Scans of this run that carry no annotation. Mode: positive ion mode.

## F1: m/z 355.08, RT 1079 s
m/z	интенсивность
337.021	100
319.137	17
309.001	13
336.165	13
327.184	5
184.131	5
209.105	4
265.041	4

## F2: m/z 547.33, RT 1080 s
m/z	интенсивность
529.120	100
233.117	15
510.975	14
251.199	13
501.272	13
483.172	13
215.270	10
503.290	7
371.230	7
261.285	7
418.982	6
530.064	6
528.103	6
420.157	5
504.325	5

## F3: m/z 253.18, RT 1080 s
m/z	интенсивность
235.050	100
197.131	10
217.110	10
193.040	9
207.074	8
203.195	8
211.097	8
179.111	6
125.022	5
236.261	4
164.952	4
149.105	4

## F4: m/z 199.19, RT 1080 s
m/z	интенсивность
180.955	100
163.069	45
171.032	43
157.057	37
156.170	16
153.181	15
121.992	15
184.146	12
157.920	12
143.023	11
182.021	11
111.021	10
84.062	10
139.123	10
97.077	9
83.020	9
93.047	9
109.107	7

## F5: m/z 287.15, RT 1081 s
m/z	интенсивность
269.126	100
112.912	18
254.991	16
241.040	15
251.057	7
227.199	7
259.153	7
270.076	6
245.137	6
230.973	5
268.180	5
213.068	4
199.176	4
243.165	4

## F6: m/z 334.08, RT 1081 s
m/z	интенсивность
316.154	100
315.121	93
288.078	28
287.045	25
289.069	20
297.156	19
306.088	19
317.117	18
305.286	15
269.160	13
272.045	13
273.046	11
259.207	8

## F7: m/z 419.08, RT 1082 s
m/z	интенсивность
404.073	100
401.157	50
291.185	45
405.086	27
403.124	16
373.080	15
400.157	14
383.165	9
388.986	9
355.216	6
375.255	6
359.252	5
361.192	5
357.115	4
376.248	4
372.274	4
391.116	4

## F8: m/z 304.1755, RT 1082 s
m/z	интенсивность
286.949	100
112.945	72
286.128	39
285.175	13

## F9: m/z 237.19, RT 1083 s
m/z	интенсивность
219.086	100
177.009	28
191.032	19
201.146	13
165.012	9
147.016	8
186.050	8
195.139	6
209.212	5
150.996	4

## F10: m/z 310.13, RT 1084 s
m/z	интенсивность
310.134	100
292.114	45
291.004	24
264.114	10
293.037	9
263.295	7
249.252	7
268.004	5
224.036	5
265.205	4
223.140	4
282.024	4
274.227	4
250.104	3
228.125	3
275.060	2
248.283	2
278.034	2

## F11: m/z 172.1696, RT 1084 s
m/z	интенсивность
130.107	100
116.035	41

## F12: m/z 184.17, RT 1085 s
m/z	интенсивность
111.985	100
85.974	51
166.094	32
128.037	18
142.127	15
123.973	9
69.945	6
110.013	5
140.128	5
102.022	5
137.965	4

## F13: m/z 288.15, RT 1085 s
m/z	интенсивность
270.066	100
241.983	17
271.009	16
113.018	14
246.246	12
244.118	12
243.262	12
259.975	10
269.077	10
228.164	8
113.874	8
255.966	8
161.104	5

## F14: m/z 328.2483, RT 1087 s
m/z	интенсивность
283.094	100
296.088	59
310.154	13
265.023	6
311.057	5

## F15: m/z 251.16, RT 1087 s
m/z	интенсивность
233.061	100
201.090	24
205.136	12
215.051	9
209.199	8
190.961	7
223.188	6
193.143	5
187.194	5
173.080	5
163.161	4
195.086	4

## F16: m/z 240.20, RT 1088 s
m/z	интенсивность
130.016	100
223.125	40
128.072	21
222.086	16
187.134	13
205.098	5

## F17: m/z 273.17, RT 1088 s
m/z	интенсивность
126.991	100
255.110	70
109.080	12
227.135	11
245.254	10
217.143	7
229.183	6
237.159	6
215.126	5
128.977	5
231.192	5
214.093	4

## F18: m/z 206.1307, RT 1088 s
m/z	интенсивность
153.059	100
135.047	79
170.061	70
188.008	25
96.970	14
107.104	13
111.094	12
114.054	11
80.869	11
178.031	10
108.935	8
100.037	7
95.030	6
93.034	6

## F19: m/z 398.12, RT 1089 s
m/z	интенсивность
380.084	100
138.996	43
379.193	22
353.219	15
352.082	13
335.220	10
363.119	10
338.117	4
381.233	4
351.188	4

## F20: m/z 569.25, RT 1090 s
m/z	интенсивность
369.127	100
423.274	66
551.059	43
370.285	14
533.203	13
424.213	9
505.252	7
524.072	6
551.775	6
441.408	4
524.952	4

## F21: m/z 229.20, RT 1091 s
m/z	интенсивность
131.104	100
130.108	68
211.095	12

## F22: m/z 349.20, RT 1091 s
m/z	интенсивность
331.123	100
313.079	11
303.099	11
265.024	7
289.199	7
257.230	6
285.142	6
306.987	4
275.001	4
321.045	4

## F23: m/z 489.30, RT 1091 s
m/z	интенсивность
471.100	100
429.254	63
453.105	32
262.187	22
443.158	17
430.238	14
471.852	9
415.339	8
445.133	8
361.190	7
425.160	7
389.268	7
432.941	7
470.179	6
421.295	5
435.496	4

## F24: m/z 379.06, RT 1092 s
m/z	интенсивность
361.072	100
251.062	53
333.243	32
360.201	31
343.136	19
252.049	13
201.066	13
189.069	8
159.179	8
334.105	8
319.177	6
234.267	6
351.185	6
178.107	6
329.164	6
175.135	6
347.058	5
233.053	5

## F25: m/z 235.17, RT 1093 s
m/z	интенсивность
217.073	100
178.990	29
189.036	27
175.085	24
193.030	21
125.035	21
176.969	19
207.018	16
163.036	12
161.112	10
218.135	6
147.109	6
191.138	6
165.031	5
199.122	5
149.041	5
204.977	5
192.080	4

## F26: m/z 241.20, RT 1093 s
m/z	интенсивность
131.047	100
223.061	64
130.118	59
129.056	26
128.033	23
177.070	13
183.107	10
205.100	8
224.149	8
199.070	6
195.128	5
125.064	4

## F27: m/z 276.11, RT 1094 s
m/z	интенсивность
258.059	100
230.150	23
257.169	12
248.150	11
234.183	11
233.035	10
198.106	10
192.083	9
259.138	8
212.261	7
216.201	7
214.267	7
231.172	6
232.215	6
205.928	6
202.148	6
219.225	5
240.234	5

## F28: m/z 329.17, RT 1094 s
m/z	интенсивность
311.100	100
283.164	18
293.206	11
193.058	7
285.123	7
269.080	7
284.081	6
157.014	5
301.126	5
251.127	5
255.057	5
264.966	4

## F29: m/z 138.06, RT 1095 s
m/z	интенсивность
95.907	100
96.933	35
119.931	33
109.899	27
81.972	7
95.125	6
120.883	6
69.072	4

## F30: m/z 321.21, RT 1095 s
m/z	интенсивность
303.132	100
275.172	15
285.191	15
261.139	7
293.126	7
263.173	6
277.036	5
259.287	4

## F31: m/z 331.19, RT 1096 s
m/z	интенсивность
313.139	100
295.182	42
285.103	19
271.185	8
287.170	7
314.194	6
289.147	5
267.337	5

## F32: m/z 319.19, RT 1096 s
m/z	интенсивность
301.159	100
273.128	18
283.141	13
291.092	5
259.074	4

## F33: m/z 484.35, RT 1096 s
m/z	интенсивность
466.992	100
466.046	22
448.988	12
448.084	8
439.066	8
438.160	6
421.220	6
357.287	5
423.156	4
396.980	4

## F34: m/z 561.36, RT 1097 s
m/z	интенсивность
543.132	100
525.147	23
551.686	17
515.144	16
517.206	14
526.178	13
500.068	13
544.106	12
507.212	12
433.308	12
501.262	11
516.159	10
345.290	9
387.267	7
498.971	6
307.072	5
534.272	5
455.417	5

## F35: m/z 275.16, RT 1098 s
m/z	интенсивность
257.049	100
229.247	18
247.039	16
233.064	11
219.031	9
163.005	9
258.092	9
231.183	9
215.082	6
203.236	5
239.008	5
217.028	5
176.988	4
211.185	4

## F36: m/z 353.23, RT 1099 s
m/z	интенсивность
335.135	100
307.205	14
317.069	11
334.205	9
309.357	8
336.194	7
295.341	4

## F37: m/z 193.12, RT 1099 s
m/z	интенсивность
175.001	100
151.012	63
136.950	43
147.001	22
118.993	20
119.995	14
164.984	14
108.995	10
149.081	9
176.074	8
151.920	8
135.016	7
95.026	5
150.108	4
132.969	4

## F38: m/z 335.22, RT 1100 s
m/z	интенсивность
317.096	100
299.135	25
289.081	21
275.041	8
271.257	8
307.201	5
318.228	4

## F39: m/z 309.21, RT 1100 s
m/z	интенсивность
291.070	100
263.056	13
273.115	11
281.091	6
249.089	6
267.010	5
290.330	5
291.922	5
245.135	4
197.063	4

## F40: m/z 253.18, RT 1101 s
m/z	интенсивность
235.148	100
206.996	16
192.985	13
217.012	8
195.133	5
143.044	5
225.148	4

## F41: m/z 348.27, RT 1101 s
m/z	интенсивность
330.071	100
331.060	60
303.061	13
312.039	11
266.139	10
288.237	10
320.072	8
302.028	8
304.321	8
249.166	6
310.276	6
175.073	6
214.105	5
289.000	5

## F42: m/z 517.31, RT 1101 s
m/z	интенсивность
499.122	100
481.240	43
472.183	12
215.158	11
500.049	8
269.207	8
453.196	8
389.205	6
471.400	6
445.313	5
498.331	5
473.360	5
463.285	5
454.383	4
425.236	4

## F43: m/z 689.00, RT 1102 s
m/z	интенсивность
671.270	100
670.227	91
645.497	36
629.211	22
679.386	21
626.715	16
656.217	13
625.199	13
644.141	12
635.224	11
613.256	11
561.446	10
652.134	10
515.147	10
583.061	9
589.930	9
642.349	8
652.780	8

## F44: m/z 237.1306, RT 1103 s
m/z	интенсивность
178.054	100
220.085	86
192.021	45
177.003	33
187.093	20
191.059	12
219.043	6
166.031	5
150.028	4

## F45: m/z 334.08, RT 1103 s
m/z	интенсивность
315.145	100
316.089	67
317.067	28
288.097	23
298.153	21
288.952	16
297.169	14
306.063	14
273.162	12
290.163	12
272.059	10
287.280	9
305.152	9
271.174	8
259.251	7
245.111	7
268.986	6
275.204	5

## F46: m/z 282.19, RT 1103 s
m/z	интенсивность
264.044	100
265.046	41
237.092	41
236.044	30
240.105	27
212.229	14
239.127	13
134.028	12
222.186	12
222.920	10
235.025	10
250.046	10
255.003	9
254.094	9
211.001	9
208.122	8
238.063	8
138.014	7

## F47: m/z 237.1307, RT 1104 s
m/z	интенсивность
177.004	100
219.101	61
191.033	37
186.081	15
164.962	6

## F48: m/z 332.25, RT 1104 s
m/z	интенсивность
296.178	100
314.095	93
287.109	8
305.046	7
271.135	7
315.012	6
278.050	5

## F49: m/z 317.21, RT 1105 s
m/z	интенсивность
271.194	100
299.132	55
253.172	16
175.036	13
149.017	9
261.244	9
243.118	8
215.078	6
233.175	6
281.098	6
189.115	6
257.171	5
161.031	5
289.154	5

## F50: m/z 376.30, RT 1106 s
m/z	интенсивность
331.011	100
358.090	47
313.166	25
359.078	13
249.084	11
248.223	10
295.313	9
340.029	4

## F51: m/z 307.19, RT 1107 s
m/z	интенсивность
289.072	100
271.144	15
261.121	14
247.048	6
217.060	5
289.708	5
279.053	5
233.089	4
275.239	4

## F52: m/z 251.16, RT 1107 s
m/z	интенсивность
233.122	100
201.126	66
205.040	11
215.145	8
209.156	7
187.023	6
191.107	6
177.081	6
223.155	6
163.056	5
175.022	5
193.971	4

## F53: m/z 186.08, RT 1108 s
m/z	интенсивность
167.988	100
157.118	41
171.054	36
125.903	28
144.137	28
137.919	11
139.923	8
126.935	6
142.094	6
169.145	4
112.069	4

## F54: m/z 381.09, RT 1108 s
m/z	интенсивность
363.066	100
345.088	16
334.998	16
253.089	12
317.197	9
319.290	7
335.902	7
336.957	7
349.234	6
363.913	5
353.067	5
362.235	4

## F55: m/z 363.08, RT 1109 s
m/z	интенсивность
345.078	100
235.065	22
218.072	17
327.043	16
344.062	14
317.117	14
217.114	12
303.159	10
236.089	10
299.279	7
189.203	6
334.208	5
289.216	4
175.007	4
229.982	4
335.304	4
319.181	4

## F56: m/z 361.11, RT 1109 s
m/z	интенсивность
343.145	100
342.163	22
315.192	21
346.094	21
333.150	20
316.187	11
301.121	10
325.110	10
287.107	8
317.141	8
299.086	7
234.179	7
297.105	6
233.098	5
267.084	5
319.127	5
219.049	4
324.387	4

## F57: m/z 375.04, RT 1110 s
m/z	интенсивность
247.108	100
357.118	47
356.213	12
329.161	11
339.200	6
138.991	5
331.235	5
313.149	4
248.049	4
328.145	4

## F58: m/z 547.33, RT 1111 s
m/z	интенсивность
529.145	100
511.180	42
233.113	39
215.188	38
261.045	23
251.185	22
530.122	22
243.134	19
269.276	17
485.064	14
372.985	14
501.052	13
487.257	12
317.221	10
197.092	9
483.170	8
493.393	8
419.483	8

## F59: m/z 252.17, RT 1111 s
m/z	интенсивность
234.115	100
202.191	14
216.036	12
234.979	7
206.023	6
188.178	4
206.907	4
210.128	4

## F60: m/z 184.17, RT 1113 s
m/z	интенсивность
112.015	100
166.123	39
142.101	26
128.062	22
124.014	9
86.037	9
137.982	7
69.913	6
142.970	5
154.078	4

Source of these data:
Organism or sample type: Ircinia campana
Acquired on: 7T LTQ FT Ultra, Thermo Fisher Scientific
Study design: Dissolved organic matter in reef seawater was profiled to test how sponge metabolism changes its composition. Seawater entering (inhalant) and exiting (exhalent) two Caribbean sponge species was compared with off reef seawater.
Method: reverse phase LC, positive ESI, FT-ICR
Material: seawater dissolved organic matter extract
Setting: near-shore hard bottom reef
Treatment: exhalent seawater
Project: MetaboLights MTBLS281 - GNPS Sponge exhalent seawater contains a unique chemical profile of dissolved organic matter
